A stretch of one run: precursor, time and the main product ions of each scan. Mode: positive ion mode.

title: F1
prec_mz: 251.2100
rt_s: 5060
mz_array: [98.1359,123.9684,139.1057,153.0746,154.1118,179.1328,180.1680,191.0807,193.1471,194.1403,195.0954,209.1905,233.1971,234.2492]
intensity_array: [5,17,12,8,100,16,8,12,7,27,4,4,30,26]

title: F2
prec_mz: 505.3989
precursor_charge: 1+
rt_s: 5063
mz_array: [174.1464,343.3535,417.2163,420.2922,421.0714,431.4391,445.3533,447.3774,463.2556,469.4986,487.4215,488.2550,496.4037,497.1561]
intensity_array: [8,8,9,12,10,7,18,31,9,11,100,24,8,35]

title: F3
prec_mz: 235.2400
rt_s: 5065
mz_array: [118.1286,132.1280,136.0620,138.1050,153.1785,175.0965,178.1444,192.9973,217.1937,218.2434]
intensity_array: [100,9,3,24,5,4,21,16,8,3]

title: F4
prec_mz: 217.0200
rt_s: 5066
mz_array: [141.1375,143.1757,155.1102,156.1133,157.0840,157.9202,159.1618,173.1636,174.1699,175.0557,175.9638,185.1001,199.1327,200.0994]
intensity_array: [9,12,18,20,100,24,10,37,7,22,26,7,57,16]

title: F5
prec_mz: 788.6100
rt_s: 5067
mz_array: [184.0030,184.9950,552.6781,603.5991,703.5120,725.7634,727.5544,728.7014,730.6622,746.0576,753.7411,770.3007,770.9211,771.6974]
intensity_array: [100,8,83,88,6,4,4,13,4,5,5,23,26,15]

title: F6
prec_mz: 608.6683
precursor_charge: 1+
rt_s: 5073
mz_array: [296.3173,352.4362,590.7888,591.7839]
intensity_array: [21,26,100,42]

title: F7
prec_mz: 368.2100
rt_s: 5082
mz_array: [132.1644,308.3661,350.1849,351.2999]
intensity_array: [100,4,16,4]

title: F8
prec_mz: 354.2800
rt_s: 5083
mz_array: [103.0903,118.1595,175.0977,337.2910]
intensity_array: [100,43,65,28]

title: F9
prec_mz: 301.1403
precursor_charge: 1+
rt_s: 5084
mz_array: [171.0980,172.1077,195.1846,199.1759,223.1279,229.2055,241.1877,243.1738,244.2415,245.0735,258.2715,282.3202,283.3338,284.2780]
intensity_array: [14,15,15,19,16,16,27,29,25,25,17,29,100,28]

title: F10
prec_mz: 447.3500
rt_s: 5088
mz_array: [99.1061,141.1150,149.0676,235.1268,289.1279,307.2182,363.2725,387.2918,389.2658,429.3824,430.1609,431.1392]
intensity_array: [15,62,5,6,100,35,3,5,7,23,5,19]

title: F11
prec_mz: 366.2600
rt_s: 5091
mz_array: [138.8628,144.9886,154.1197,207.7778,268.2983,348.2196,349.3388]
intensity_array: [16,16,100,17,33,36,25]

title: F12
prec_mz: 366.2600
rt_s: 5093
mz_array: [154.1406,213.1555,240.2945,272.7457,281.1895,282.1557,306.1907,307.2319,309.2039,324.2281,330.2570,331.3939,348.2762,349.2810]
intensity_array: [23,9,7,7,7,11,27,7,17,21,14,11,100,44]

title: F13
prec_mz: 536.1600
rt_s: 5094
mz_array: [149.0445,167.0550,221.0840,223.0631,281.0504,299.0610,320.9185,344.9759,359.0277,415.0356,417.8559,451.8619,476.8690,503.1062]
intensity_array: [36,17,8,10,47,100,8,14,14,52,25,7,51,9]

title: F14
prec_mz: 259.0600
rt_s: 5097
mz_array: [162.0856,175.2164,185.1955,199.1789,200.1981,201.0641,202.2274,215.2214,217.0649,229.2536,231.1859,240.2846,241.1539,242.2135]
intensity_array: [100,8,33,44,14,13,30,8,29,9,10,7,35,13]

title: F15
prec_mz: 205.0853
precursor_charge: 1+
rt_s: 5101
mz_array: [97.0400,135.1709,148.9472,163.0632,164.1016,177.1024,187.1147,188.0806]
intensity_array: [3,16,96,100,34,6,21,28]

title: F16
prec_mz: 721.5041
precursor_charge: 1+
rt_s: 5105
mz_array: [184.0727,185.0764,595.3319]
intensity_array: [100,7,4]

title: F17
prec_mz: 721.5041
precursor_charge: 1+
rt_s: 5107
mz_array: [184.0227,537.6329,580.6306,595.4250,597.6279,636.1276,661.2195,662.4313,663.6062,678.5325,685.7538,702.8094,703.8516,704.7452]
intensity_array: [25,17,17,43,22,28,37,20,13,19,14,24,100,35]

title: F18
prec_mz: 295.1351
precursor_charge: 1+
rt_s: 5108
mz_array: [138.1539,140.1873,178.1364,180.1890,181.2293,182.1744,183.2169,196.1506,235.1938,237.1880,238.2451,239.0910,277.2122,278.3114]
intensity_array: [10,20,8,22,18,11,9,39,19,9,100,6,71,43]

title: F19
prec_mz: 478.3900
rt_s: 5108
mz_array: [102.1274,107.9669,304.9037,322.9138,360.8381,418.8533,419.8514]
intensity_array: [6,4,14,35,26,7,100]

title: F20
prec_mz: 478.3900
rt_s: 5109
mz_array: [357.2283,363.0909,393.2023,394.2000,406.4764,418.3896,419.3050,420.1171,420.8439,442.4155,443.3777,460.4299,461.4186,470.1180]
intensity_array: [12,12,19,16,10,26,18,30,12,13,15,100,54,10]

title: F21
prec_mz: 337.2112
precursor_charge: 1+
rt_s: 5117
mz_array: [179.0295,238.2897,249.2380,263.2456,265.3130,277.2460,279.1809,280.3255,291.3107,293.1736,295.2910,301.2863,319.2618,320.1971]
intensity_array: [18,12,12,9,12,27,7,7,12,21,17,16,100,20]

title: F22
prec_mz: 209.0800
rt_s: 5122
mz_array: [109.1145,111.1432,137.1167,149.0644,151.1063,152.1360,163.1785,166.9707,181.2231,191.0387,192.1872]
intensity_array: [3,5,6,91,8,25,6,58,3,100,12]

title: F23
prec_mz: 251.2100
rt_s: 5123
mz_array: [98.0799,124.0767,139.1007,153.1203,154.1005,179.1591,180.2128,191.1968,192.0976,193.1785,194.1502,209.1767,233.1882,234.2026]
intensity_array: [6,16,11,10,100,19,6,14,4,7,27,5,32,20]

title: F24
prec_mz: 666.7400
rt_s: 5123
mz_array: [311.2943,339.3817,352.3930,353.3965,354.3999,356.3885,357.3911,647.7247,648.7280,666.7390]
intensity_array: [3,1,17,22,4,1,3,15,7,100]

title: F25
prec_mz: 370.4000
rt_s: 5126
mz_array: [285.1729,295.1954,309.3474,310.1709,311.2149,312.2610,313.0963,325.3922,326.2723,327.2896,328.2090,329.1237,352.4139,353.3094]
intensity_array: [6,4,4,9,8,4,3,3,4,4,5,12,100,28]

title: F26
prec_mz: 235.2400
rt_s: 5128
mz_array: [118.1373,132.1152,138.0986,153.1312,175.1067,178.1722,193.0248,217.2007,218.1706]
intensity_array: [100,4,18,6,6,22,12,10,4]

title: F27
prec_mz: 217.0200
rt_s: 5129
mz_array: [111.1202,115.0595,140.9442,143.0719,155.1349,157.0979,158.0000,159.1368,161.2001,175.1711,175.9778,195.1704,199.0888,200.1741]
intensity_array: [5,10,4,5,21,100,38,14,7,17,33,5,49,20]

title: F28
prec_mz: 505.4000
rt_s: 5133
mz_array: [283.1284,391.4269,393.3815,417.2745,420.1415,421.0984,445.4005,446.3187,447.4117,448.4965,469.4875,487.4607,488.5031,497.0121]
intensity_array: [15,10,9,11,13,13,53,10,18,11,12,100,33,20]

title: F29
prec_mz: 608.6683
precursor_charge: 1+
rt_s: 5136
mz_array: [552.4350,590.8397,591.7991]
intensity_array: [4,100,42]

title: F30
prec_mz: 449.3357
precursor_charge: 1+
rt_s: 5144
mz_array: [97.1017,107.0579,123.1163,138.0007,171.1359,179.0261,227.8475,258.7863,365.4278]
intensity_array: [66,49,89,66,50,100,56,46,59]

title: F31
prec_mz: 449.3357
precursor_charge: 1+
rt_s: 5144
mz_array: [290.1703,291.1682,361.3192,364.0297,365.3295,371.3572,389.3266,390.3167,391.3282,392.3926,405.3262,431.3724,432.3197,433.2653]
intensity_array: [6,6,5,8,7,6,16,9,17,8,6,100,23,13]

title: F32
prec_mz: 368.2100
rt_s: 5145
mz_array: [132.0768,308.1156,310.2414,350.2910,351.2628]
intensity_array: [100,5,3,14,5]

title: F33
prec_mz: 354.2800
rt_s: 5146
mz_array: [103.0495,118.0940,175.0959,336.4151,337.2723]
intensity_array: [100,43,64,10,35]

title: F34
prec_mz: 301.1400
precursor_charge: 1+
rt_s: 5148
mz_array: [198.0263,203.1804,211.0601,228.1453,239.0976,241.1719,243.2198,244.2969,245.0988,256.1996,257.2826,259.1624,283.2857,284.1480]
intensity_array: [27,17,21,20,22,100,54,54,49,19,18,48,94,24]

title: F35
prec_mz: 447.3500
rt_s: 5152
mz_array: [109.1004,123.1156,125.0952,149.0229,235.1400,275.2864,295.1204,309.2956,320.3012,361.0258,370.2554,389.1632,429.4023,432.9080]
intensity_array: [7,8,7,100,15,6,6,6,7,14,6,7,9,7]

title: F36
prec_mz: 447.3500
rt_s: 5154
mz_array: [83.0932,99.1223,141.1306,149.0579,235.2925,288.2433,289.1902,307.2180,362.1754,389.3007,405.4229,429.3582,430.5188,431.2494]
intensity_array: [5,23,95,9,8,9,100,35,5,9,4,36,16,33]

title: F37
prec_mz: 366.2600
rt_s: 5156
mz_array: [154.1659,268.2947,280.8699,282.1440,284.3057,294.2465,305.1614,306.1561,307.1606,308.2547,309.1732,324.2587,348.2750,349.3192]
intensity_array: [39,15,26,25,16,16,13,34,20,26,37,23,100,81]

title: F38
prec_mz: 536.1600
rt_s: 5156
mz_array: [149.0445,167.0550,221.0838,223.0627,281.0503,299.0609,320.9187,344.9756,359.0278,415.0354,417.8559,451.8616,476.8689,503.1071]
intensity_array: [36,17,9,9,51,100,9,13,15,51,24,8,54,8]

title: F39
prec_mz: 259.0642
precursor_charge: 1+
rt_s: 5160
mz_array: [157.0922,162.0490,185.0899,198.1533,199.2274,200.2208,201.1023,202.2189,215.2370,217.0952,229.1394,240.2094,241.1922,242.1191]
intensity_array: [9,100,38,37,56,16,10,17,11,25,20,21,51,16]

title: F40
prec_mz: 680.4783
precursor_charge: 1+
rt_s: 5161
mz_array: [91.0156,106.9445,156.8937,269.2302,275.8049,313.8740,323.3291,324.3344,357.3898,385.7585,487.7968,491.9592,662.6551]
intensity_array: [25,39,28,28,24,28,100,92,82,32,30,27,36]

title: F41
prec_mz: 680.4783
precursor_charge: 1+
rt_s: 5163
mz_array: [324.3727,466.2823,525.4425,562.0079,595.3979,599.0419,618.7911,620.6436,622.7466,624.5162,644.8821,662.5643,663.5696,672.2005]
intensity_array: [16,12,9,8,25,8,10,8,25,15,12,100,50,9]

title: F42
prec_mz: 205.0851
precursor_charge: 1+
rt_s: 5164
mz_array: [104.0261,112.0660,121.0575,145.0385,148.1041,148.9842,159.1745,161.0576,163.0818,163.9713,178.1688,187.1074,188.1610]
intensity_array: [5,4,14,13,13,100,6,14,68,10,4,19,18]

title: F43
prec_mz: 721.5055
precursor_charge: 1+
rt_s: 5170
mz_array: [146.9819,184.0727,185.0764,469.1980,539.5033]
intensity_array: [6,100,6,6,3]

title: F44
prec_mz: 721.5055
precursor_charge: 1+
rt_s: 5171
mz_array: [184.1276,580.7063,595.4532,597.5642,623.6527,636.7281,661.6395,663.6741,678.7460,679.7308,685.4697,702.9180,703.7213,704.7404]
intensity_array: [57,30,72,42,32,48,35,21,20,25,38,87,100,82]

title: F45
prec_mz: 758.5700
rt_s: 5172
mz_array: [184.0102,281.0490,341.0893,355.1309,392.4561,429.2072,503.1169,504.1619,673.3469,699.7699,714.9746,740.0167,740.8138,741.6055]
intensity_array: [100,54,7,8,6,28,51,8,9,6,6,8,38,9]

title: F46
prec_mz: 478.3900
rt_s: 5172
mz_array: [102.1274,167.9937,304.9027,322.9139,360.8380,418.8554,419.8513,478.3867]
intensity_array: [3,4,13,29,23,8,100,6]

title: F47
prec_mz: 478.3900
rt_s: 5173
mz_array: [393.1931,394.1419,415.3831,418.2466,419.3853,420.2678,435.8478,436.8696,442.4344,443.4955,459.5489,460.5179,461.4177,469.8294]
intensity_array: [21,15,11,43,30,19,10,13,10,15,24,100,59,18]

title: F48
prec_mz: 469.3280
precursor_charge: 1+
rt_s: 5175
mz_array: [213.1325,329.2517,338.4157,356.4060,357.4102,385.2369,387.1065,409.2494,410.2837,411.3653,427.4220,451.4720,452.4020,461.0614]
intensity_array: [12,18,7,10,7,29,10,43,21,19,13,100,50,11]

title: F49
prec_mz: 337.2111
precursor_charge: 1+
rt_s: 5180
mz_array: [95.0856,109.1009,123.1160,137.9995,148.1759,151.1488,159.8975,179.0263,191.0392,238.2157,279.1027,280.3029,295.6891,319.2157]
intensity_array: [84,68,57,66,29,34,31,100,27,86,62,33,27,46]

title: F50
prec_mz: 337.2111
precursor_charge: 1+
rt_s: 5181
mz_array: [169.0997,179.1388,211.1870,249.3159,253.1743,263.1267,265.2730,277.1968,279.2349,295.2187,301.2257,309.2863,319.2668,320.2597]
intensity_array: [7,11,6,11,7,6,17,33,19,11,13,10,100,20]

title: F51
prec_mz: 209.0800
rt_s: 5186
mz_array: [149.0522,166.9840,191.0606,192.0138]
intensity_array: [72,42,100,13]

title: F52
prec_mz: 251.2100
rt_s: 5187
mz_array: [124.1297,133.1747,139.1053,152.1644,153.1153,154.0968,175.1243,179.1321,180.0782,191.0903,194.1290,209.1072,233.1868,234.1866]
intensity_array: [14,5,12,3,10,100,4,19,12,14,24,4,31,17]

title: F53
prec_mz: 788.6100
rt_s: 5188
mz_array: [184.0255,184.9665,552.6985,603.6331,604.6362,711.4944,728.1897,729.1968,730.7358,745.7014,753.6217,769.9504,770.8799,771.8473]
intensity_array: [100,6,84,94,6,5,15,9,17,7,7,11,27,11]

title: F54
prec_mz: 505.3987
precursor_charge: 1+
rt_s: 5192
mz_array: [359.2209,389.1601,407.4551,417.4005,419.8655,420.7730,445.3779,447.3612,449.4688,459.4714,461.4426,469.4020,487.4590,488.3887]
intensity_array: [6,7,6,16,10,8,26,22,6,7,8,9,100,26]

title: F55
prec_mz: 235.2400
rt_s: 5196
mz_array: [118.1065,132.1060,136.1189,138.1375,153.1187,175.1170,178.1935,193.0632,217.1655,218.1752]
intensity_array: [100,7,4,20,6,7,23,13,10,4]

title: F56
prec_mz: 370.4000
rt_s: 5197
mz_array: [133.1198,195.0792,285.0951,286.0804,289.0965,310.3049,312.1527,328.1101,329.0186,334.3923,335.3828,342.2860,352.3561,353.3074]
intensity_array: [4,5,6,7,4,12,9,4,12,4,5,4,100,32]

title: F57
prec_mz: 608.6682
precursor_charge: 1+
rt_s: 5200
mz_array: [296.3651,353.3911,590.7832,591.7872]
intensity_array: [20,4,100,41]

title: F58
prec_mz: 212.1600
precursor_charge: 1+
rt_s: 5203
mz_array: [100.1222,124.9668,126.0959,126.9601,132.9218,139.1424,140.1718,140.8469,152.1676,153.1961,170.1531,176.1058,194.2033,195.9135]
intensity_array: [29,10,85,4,4,36,90,15,50,62,21,4,100,6]

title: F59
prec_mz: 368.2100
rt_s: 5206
mz_array: [132.1099,308.1030,350.2618,351.2835]
intensity_array: [100,3,11,5]

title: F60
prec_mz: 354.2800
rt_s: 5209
mz_array: [103.0612,118.1069,175.1008,336.3449,337.2750]
intensity_array: [100,36,61,11,34]

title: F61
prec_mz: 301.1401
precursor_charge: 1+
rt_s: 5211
mz_array: [171.0842,179.1775,183.0994,189.1362,217.2622,241.0434,241.7275,244.2967,245.2259,254.2621,257.9991,259.2928,282.3416,284.3265]
intensity_array: [29,31,25,27,34,100,45,86,61,20,39,58,28,73]

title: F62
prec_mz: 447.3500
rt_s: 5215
mz_array: [128.8786,131.8308,149.0230,161.1594,181.9902,188.8726,194.8920,216.2636,220.2582,235.1391,361.0255]
intensity_array: [5,5,100,4,5,5,5,5,5,7,13]

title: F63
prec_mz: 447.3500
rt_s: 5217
mz_array: [85.0796,99.1165,141.0660,148.9455,235.2122,289.1581,307.2157,362.9753,387.2680,389.2496,429.3466,430.2778,431.1248,447.3506]
intensity_array: [21,20,65,9,9,100,25,4,5,5,21,8,22,9]

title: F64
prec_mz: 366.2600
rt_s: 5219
mz_array: [90.9962,91.9113,144.0303,154.1195,195.0262,212.2032,268.3025,281.1187,315.1870,331.3956,348.2199]
intensity_array: [17,14,15,100,15,18,24,17,16,15,28]

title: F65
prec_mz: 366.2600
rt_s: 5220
mz_array: [154.0539,254.3046,268.2895,294.2576,296.2964,306.2769,308.2872,309.0593,322.3021,324.2787,331.3546,347.6770,348.4146,349.3220]
intensity_array: [21,8,12,12,10,30,9,10,13,18,9,15,100,36]

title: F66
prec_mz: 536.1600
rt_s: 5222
mz_array: [149.0443,167.0548,221.0836,223.0627,281.0500,299.0606,320.9181,344.9750,359.0271,415.0351,417.8554,451.8604,476.8684,503.1049]
intensity_array: [37,17,7,9,48,100,10,13,14,53,26,8,54,9]

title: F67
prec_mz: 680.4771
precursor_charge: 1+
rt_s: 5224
mz_array: [99.9707,134.1772,177.1518,259.1757,323.3308,324.3355,356.3892,523.4442,661.7266]
intensity_array: [38,35,42,35,100,81,77,42,45]

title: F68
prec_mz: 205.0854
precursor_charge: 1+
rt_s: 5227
mz_array: [105.1349,121.1090,145.1740,147.0330,148.1647,149.0765,159.0616,161.0577,163.0970,164.0547,177.1633,188.0799]
intensity_array: [7,11,13,19,23,100,8,7,69,13,8,30]

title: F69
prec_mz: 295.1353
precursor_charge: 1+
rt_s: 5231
mz_array: [137.1757,138.0744,179.1384,180.1851,182.2334,195.1940,196.2314,220.2531,223.1425,235.2498,237.2852,238.2501,259.2664,277.2710]
intensity_array: [4,5,4,28,7,7,31,4,5,18,10,100,3,60]

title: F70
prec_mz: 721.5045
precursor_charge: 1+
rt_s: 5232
mz_array: [146.9814,184.0728,185.0769,469.1988,595.3364]
intensity_array: [4,100,8,6,6]

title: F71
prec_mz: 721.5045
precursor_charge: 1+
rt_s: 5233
mz_array: [184.0434,575.5044,580.7546,595.5218,597.5837,606.6354,660.6068,661.6542,663.6171,677.5837,686.0271,702.9243,703.6838,704.6934]
intensity_array: [31,17,26,35,40,15,15,36,41,36,14,45,100,40]

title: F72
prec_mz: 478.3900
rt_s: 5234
mz_array: [102.1274,107.9671,167.9935,263.9001,281.9093,304.9035,322.9141,360.8379,418.8549,419.8515,437.8694]
intensity_array: [4,4,4,4,4,13,34,30,14,100,4]

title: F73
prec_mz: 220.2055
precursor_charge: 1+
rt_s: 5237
mz_array: [137.1367,140.1213,150.1990,160.1201,161.0476,162.0684,163.1650,164.1482,177.1222,182.1040,192.2143,202.1493,203.0439,216.0713]
intensity_array: [12,18,14,100,35,44,57,33,19,22,25,61,25,9]

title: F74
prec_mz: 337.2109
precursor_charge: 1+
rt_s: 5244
mz_array: [180.1434,197.2156,238.2526,253.1382,261.3291,262.9438,277.2218,279.2649,293.2200,295.3155,301.3298,302.3770,319.2447,320.1887]
intensity_array: [6,4,9,11,4,11,31,12,5,10,16,6,100,15]

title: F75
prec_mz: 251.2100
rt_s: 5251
mz_array: [98.0665,124.0606,133.0861,139.0683,153.0659,154.0839,175.1398,179.1424,180.1765,191.0841,193.2241,194.1637,233.1813,234.1709]
intensity_array: [4,19,4,12,8,100,4,14,7,13,7,26,36,16]

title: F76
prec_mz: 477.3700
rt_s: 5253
mz_array: [359.2837,365.0835,389.4507,392.0627,393.2163,403.4109,417.4470,419.2231,420.4196,433.4526,435.4373,441.4550,459.4748,460.3826]
intensity_array: [7,8,9,12,10,10,11,18,8,12,13,16,100,72]

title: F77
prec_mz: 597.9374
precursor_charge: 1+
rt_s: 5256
mz_array: [399.4717,513.2562,537.4676,539.4467,540.4177,541.4833,555.1860,561.6692,568.8943,579.6185,580.6566,581.4991,588.9900,589.7471]
intensity_array: [15,73,58,35,19,15,19,21,17,80,100,79,29,15]

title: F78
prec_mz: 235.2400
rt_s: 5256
mz_array: [118.1323,132.0919,136.1252,138.0755,153.1721,175.1293,178.2280,192.9651,217.1829,218.1536]
intensity_array: [100,8,4,18,5,7,21,17,11,4]

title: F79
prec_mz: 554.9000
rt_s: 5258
mz_array: [298.3720,314.2282,423.3339,469.5506,470.2547,494.2597,495.3942,496.3798,497.3269,511.5947,519.5547,536.7298,537.7155,538.6036]
intensity_array: [12,7,4,8,13,9,12,6,18,5,6,100,91,7]

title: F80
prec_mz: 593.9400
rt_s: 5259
mz_array: [267.2354,310.2986,327.3831,328.3198,509.2386,533.7122,534.3864,535.3372,552.5682,575.5235,576.5696,577.3544,584.9425,585.8180]
intensity_array: [13,23,19,13,12,39,23,13,8,47,100,35,20,26]

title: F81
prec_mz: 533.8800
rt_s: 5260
mz_array: [296.3093,347.3886,393.3378,415.4715,473.5413,474.4239,475.4953,476.3388,491.3399,492.2910,498.3643,515.5043,516.3939,517.3648]
intensity_array: [29,8,7,7,22,21,18,30,13,7,13,100,67,25]

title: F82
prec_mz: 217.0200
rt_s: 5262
mz_array: [125.0329,130.0664,142.1713,155.0872,156.1038,157.1151,158.0171,173.1554,175.1111,176.0427,181.2306,184.1982,199.1387,200.1347]
intensity_array: [8,7,6,15,11,100,38,24,16,37,10,8,55,12]

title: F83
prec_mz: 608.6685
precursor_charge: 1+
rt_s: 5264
mz_array: [296.3469,352.4241,353.4198,590.7860,591.7857]
intensity_array: [18,23,5,100,41]

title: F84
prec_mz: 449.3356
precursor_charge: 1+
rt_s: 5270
mz_array: [179.0534,290.1572,291.2902,293.2496,364.1336,365.2789,377.3687,389.3827,391.3813,413.5078,430.8328,431.4347,432.3490,433.2039]
intensity_array: [9,9,22,12,17,19,9,39,18,15,9,100,22,12]

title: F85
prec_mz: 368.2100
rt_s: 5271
mz_array: [132.0985,132.8599,308.2133,350.2534,351.4024]
intensity_array: [100,4,4,15,6]

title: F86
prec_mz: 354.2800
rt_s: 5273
mz_array: [103.0580,118.1006,175.0449,337.2421]
intensity_array: [100,34,64,31]

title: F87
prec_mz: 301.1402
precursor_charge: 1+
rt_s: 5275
mz_array: [95.1313,179.1631,185.1519,205.1830,213.2733,243.2328,244.2455,245.1127,256.2839,257.1675,258.2844,259.2616,283.2969,284.3174]
intensity_array: [15,24,15,19,24,16,25,74,17,36,17,27,100,71]

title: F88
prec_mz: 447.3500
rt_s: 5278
mz_array: [104.8892,121.1004,149.0228,151.1346,168.9900,235.1410,266.0979,349.0632,355.7288,361.0247,412.3973,418.3383,427.7334,433.7363]
intensity_array: [5,8,100,6,8,11,6,6,7,18,8,8,7,7]

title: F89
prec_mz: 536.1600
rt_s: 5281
mz_array: [149.0445,167.0550,221.0837,223.0630,281.0504,299.0609,320.9182,344.9757,359.0275,415.0354,417.8559,451.8613,476.8689,503.1064]
intensity_array: [37,17,8,9,52,100,8,12,16,52,23,8,59,12]

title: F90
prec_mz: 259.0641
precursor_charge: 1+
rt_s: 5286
mz_array: [149.1481,161.1809,163.0798,173.2162,177.1635,185.1389,200.1357,202.2361,203.2509,217.2674,229.0951,240.2791,241.2364,242.2501]
intensity_array: [17,20,17,14,29,53,36,83,21,39,28,22,100,26]

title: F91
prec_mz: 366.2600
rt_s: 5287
mz_array: [154.1882,254.3082,264.2102,281.2442,282.0978,294.3055,306.2869,307.2646,308.1587,309.2202,324.2264,330.3076,348.4018,349.3778]
intensity_array: [28,10,9,9,9,12,32,9,16,12,9,14,100,55]

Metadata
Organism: Homo sapiens
MS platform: LTQ Orbitrap Velos
Sample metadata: material: primary human airway epithelial cells; treatment: mock infection; time: 0 h; method: lipidomics LC-MS/MS positive mode, HSS T3 column, LTQ Orbitrap Velos
Project: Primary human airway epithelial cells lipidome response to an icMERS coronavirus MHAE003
